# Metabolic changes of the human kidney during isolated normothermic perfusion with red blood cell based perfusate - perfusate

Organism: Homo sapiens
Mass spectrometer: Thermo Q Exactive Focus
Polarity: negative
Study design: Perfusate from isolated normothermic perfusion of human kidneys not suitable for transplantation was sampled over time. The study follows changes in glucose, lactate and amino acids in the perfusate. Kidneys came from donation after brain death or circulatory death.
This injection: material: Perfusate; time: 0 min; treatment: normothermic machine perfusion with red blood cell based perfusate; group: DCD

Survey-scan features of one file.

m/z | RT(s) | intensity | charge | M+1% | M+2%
191.056 | 645 | 1.0e5 | - | - | -
319.026 | 645 | 8.9e4 | - | - | -
122.032 | 645 | 4.4e4 | - | - | -
208.057 | 645 | 7.4e4 | - | - | -
313.112 | 645 | 5.5e4 | - | - | -
249.986 | 645 | 3.9e4 | - | - | -
331.063 | 646 | 1.2e5 | - | - | -
404.104 | 646 | 7.8e4 | - | - | -
263.113 | 646 | 4.6e4 | - | - | -
237.949 | 646 | 4.4e4 | - | - | -
215.092 | 646 | 3.8e4 | - | - | -
341.108 | 646 | 3.6e4 | - | - | -
74.025 | 646 | 2.5e5 | - | - | -
157.050 | 646 | 1.4e5 | - | - | -
235.953 | 646 | 1.3e5 | - | - | -
203.056 | 646 | 1.2e5 | 1 | 13 | -
189.076 | 646 | 7.2e4 | - | - | -
219.087 | 646 | 3.6e4 | - | - | -
291.131 | 646 | 3.4e4 | - | - | -
248.989 | 646 | 3.3e4 | - | - | -
142.979 | 646 | 6.4e4 | - | - | -
159.029 | 646 | 5.7e4 | - | - | -
187.024 | 646 | 5.7e4 | - | - | -
204.051 | 647 | 4.2e4 | - | - | -
182.986 | 647 | 3.8e4 | - | - | -
234.044 | 647 | 3.7e4 | - | - | -
139.016 | 647 | 2.0e5 | - | - | -
244.986 | 647 | 8.3e4 | - | - | -
167.043 | 647 | 6.9e4 | - | - | -
218.066 | 647 | 6.9e4 | - | - | -
292.114 | 647 | 6.0e4 | - | - | -
184.061 | 647 | 5.2e4 | - | - | -
172.967 | 647 | 4.7e4 | - | - | -
355.088 | 647 | 4.3e4 | - | - | -
203.092 | 647 | 4.3e4 | - | - | -
122.032 | 647 | 4.1e4 | - | - | -
269.066 | 647 | 3.6e4 | - | - | -
205.035 | 648 | 1.9e5 | - | - | -
202.072 | 648 | 1.8e5 | - | - | -
195.905 | 648 | 1.4e5 | - | - | -
247.039 | 648 | 1.0e5 | - | - | -
189.040 | 648 | 8.7e4 | - | - | -
202.012 | 648 | 6.7e4 | - | - | -
202.945 | 648 | 5.1e4 | - | - | -
265.067 | 648 | 3.8e4 | - | - | -
165.040 | 648 | 2.9e5 | - | - | -
138.970 | 648 | 2.0e5 | - | - | -
175.024 | 648 | 1.6e5 | - | - | -
160.025 | 648 | 9.6e4 | - | - | -
227.064 | 648 | 8.3e4 | - | - | -
284.919 | 648 | 7.4e4 | - | - | -
200.997 | 648 | 6.6e4 | - | - | -
240.000 | 648 | 6.3e4 | - | - | -
161.913 | 648 | 5.9e4 | - | - | -
140.986 | 648 | 5.8e4 | - | - | -
202.035 | 648 | 5.6e4 | - | - | -
192.911 | 648 | 5.5e4 | - | - | -
259.057 | 648 | 5.3e4 | - | - | -
221.066 | 648 | 4.5e4 | - | - | -
299.024 | 648 | 4.4e4 | - | - | -
196.902 | 648 | 4.3e4 | - | - | -
190.018 | 648 | 3.9e4 | - | - | -
157.986 | 648 | 3.5e4 | - | - | -
190.035 | 648 | 3.3e4 | - | - | -
238.941 | 648 | 1.8e5 | - | - | -
432.147 | 648 | 1.3e5 | 1 | 20 | -
551.090 | 648 | 1.1e5 | - | - | -
168.980 | 648 | 7.8e4 | - | - | -
389.037 | 648 | 3.5e4 | - | - | -
274.824 | 649 | 8.0e4 | - | - | -
161.009 | 649 | 7.0e4 | - | - | -
207.014 | 649 | 6.2e4 | - | - | -
243.062 | 649 | 3.8e4 | - | - | -
195.915 | 649 | 3.8e4 | - | - | -
461.076 | 650 | 2.1e5 | 1 | 21 | -
315.041 | 650 | 2.0e5 | 1 | 13 | -
182.996 | 650 | 1.5e5 | - | - | -
561.147 | 650 | 1.2e5 | 1 | 22 | -
453.101 | 650 | 9.9e4 | 1 | 16 | -
497.127 | 650 | 6.0e4 | - | - | -
460.080 | 650 | 5.6e4 | - | - | -
272.892 | 650 | 5.4e4 | - | - | -
146.059 | 650 | 4.9e4 | - | - | -
123.027 | 650 | 5.7e4 | - | - | -
228.876 | 650 | 3.4e4 | - | - | -
119.069 | 651 | 4.9e4 | - | - | -
140.986 | 651 | 4.0e4 | - | - | -
385.095 | 652 | 7.1e4 | 1 | 17 | -
125.900 | 652 | 3.4e4 | - | - | -
112.937 | 652 | 2.4e5 | - | - | -
401.129 | 653 | 5.5e4 | - | - | -
725.203 | 653 | 5.1e4 | - | - | -
288.082 | 653 | 4.2e4 | - | - | -
158.009 | 653 | 4.1e4 | - | - | -
220.119 | 655 | 6.8e4 | - | - | -
122.032 | 655 | 3.3e4 | - | - | -
357.994 | 655 | 6.0e4 | - | - | -
96.960 | 656 | 2.5e5 | - | - | -
645.190 | 656 | 6.8e4 | - | - | -
706.110 | 657 | 2.6e5 | 1 | 54 | -
369.982 | 657 | 2.0e5 | - | - | -
697.007 | 657 | 1.7e5 | - | - | -
130.022 | 657 | 1.6e5 | - | - | -
724.201 | 657 | 1.3e5 | - | - | -
722.201 | 657 | 1.1e5 | - | - | -
140.986 | 657 | 4.8e4 | - | - | -
122.024 | 657 | 3.4e4 | - | - | -
635.086 | 657 | 1.6e5 | 1 | 64 | -
471.048 | 657 | 1.6e5 | 1 | 19 | 10
493.072 | 657 | 3.9e4 | - | - | -
368.984 | 657 | 1.8e5 | - | - | -
439.106 | 657 | 1.6e5 | - | - | -
695.011 | 657 | 9.8e4 | - | - | -
317.039 | 657 | 8.8e4 | 1 | 27 | -
379.085 | 657 | 6.7e4 | - | - | -
119.070 | 657 | 4.9e4 | - | - | -
119.001 | 657 | 4.1e4 | - | - | -
705.111 | 658 | 2.3e5 | - | - | -
644.188 | 658 | 2.1e5 | - | - | -
696.009 | 658 | 1.7e5 | - | - | -
458.030 | 658 | 1.1e5 | 1 | 27 | -
699.005 | 658 | 4.7e4 | - | - | -
173.499 | 658 | 2.7e5 | - | - | -
316.540 | 658 | 7.1e4 | - | - | -
187.061 | 658 | 5.4e4 | - | - | -
140.986 | 658 | 4.6e4 | - | - | -
637.085 | 658 | 3.6e4 | - | - | -
171.499 | 658 | 3.3e4 | - | - | -
132.030 | 659 | 2.2e5 | - | - | -
405.101 | 659 | 1.5e5 | - | - | -
634.087 | 659 | 1.5e5 | - | - | -
344.005 | 659 | 1.3e5 | - | - | -
698.006 | 659 | 8.9e4 | - | - | -
708.112 | 659 | 3.9e4 | - | - | -
290.005 | 659 | 3.6e4 | - | - | -
174.994 | 659 | 1.7e5 | - | - | -
175.994 | 659 | 5.5e4 | - | - | -
196.885 | 660 | 5.7e4 | - | - | -
218.066 | 660 | 5.6e4 | - | - | -
302.005 | 660 | 4.4e4 | - | - | -
133.014 | 660 | 2.9e5 | - | - | -
194.927 | 660 | 8.1e4 | - | - | -
494.055 | 660 | 4.3e4 | 1 | 30 | -
293.018 | 660 | 3.7e4 | - | - | -
174.937 | 661 | 1.6e5 | - | - | -
156.087 | 661 | 1.5e5 | - | - | -
164.512 | 661 | 1.1e5 | - | - | -
159.095 | 661 | 5.5e4 | - | - | -
357.282 | 661 | 4.0e4 | - | - | -
168.027 | 661 | 3.6e4 | - | - | -
155.078 | 661 | 1.2e5 | - | - | -
444.176 | 661 | 7.3e4 | - | - | -
370.979 | 661 | 6.6e4 | - | - | -
531.011 | 661 | 5.0e4 | - | - | -
239.094 | 661 | 4.6e4 | - | - | -
139.080 | 662 | 8.9e4 | - | - | -
112.098 | 662 | 6.2e4 | - | - | -
433.131 | 662 | 6.0e4 | - | - | -
505.101 | 662 | 5.0e4 | - | - | -
98.966 | 662 | 3.8e4 | - | - | -
405.027 | 662 | 3.4e4 | - | - | -
202.035 | 662 | 7.3e4 | - | - | -
445.968 | 662 | 4.7e4 | - | - | -
140.986 | 662 | 3.9e4 | - | - | -
122.032 | 662 | 3.6e4 | - | - | -
190.035 | 662 | 5.1e4 | - | - | -
138.074 | 662 | 3.6e4 | - | - | -
317.539 | 663 | 4.4e4 | - | - | -
174.497 | 663 | 1.3e5 | - | - | -
678.038 | 663 | 1.1e5 | - | - | -
118.999 | 663 | 5.1e4 | - | - | -
393.662 | 664 | 5.5e4 | - | - | -
75.009 | 664 | 4.1e4 | - | - | -
216.070 | 664 | 1.1e5 | - | - | -
444.970 | 664 | 1.1e5 | - | - | -
335.034 | 664 | 6.3e4 | - | - | -
661.061 | 664 | 5.6e4 | - | - | -
533.009 | 664 | 5.4e4 | - | - | -
662.061 | 664 | 4.4e4 | - | - | -
663.058 | 664 | 3.8e4 | - | - | -
201.025 | 665 | 1.6e5 | - | - | -
677.038 | 665 | 1.5e5 | - | - | -
188.056 | 665 | 1.2e5 | - | - | -
338.016 | 665 | 8.8e4 | - | - | -
679.035 | 665 | 7.1e4 | - | - | -
159.939 | 665 | 6.9e4 | - | - | -
600.137 | 665 | 6.8e4 | - | - | -
339.014 | 665 | 4.9e4 | - | - | -
649.192 | 665 | 4.5e4 | - | - | -
446.965 | 665 | 3.6e4 | - | - | -
154.933 | 665 | 3.3e4 | - | - | -
671.161 | 665 | 5.6e4 | - | - | -
160.935 | 666 | 5.2e4 | - | - | -
122.032 | 666 | 3.9e4 | - | - | -
174.040 | 666 | 1.5e5 | - | - | -
159.066 | 666 | 1.1e5 | - | - | -
487.128 | 666 | 8.3e4 | - | - | -
411.019 | 666 | 7.9e4 | 1 | 28 | -
157.523 | 666 | 5.1e4 | - | - | -
203.103 | 666 | 4.2e4 | - | - | -
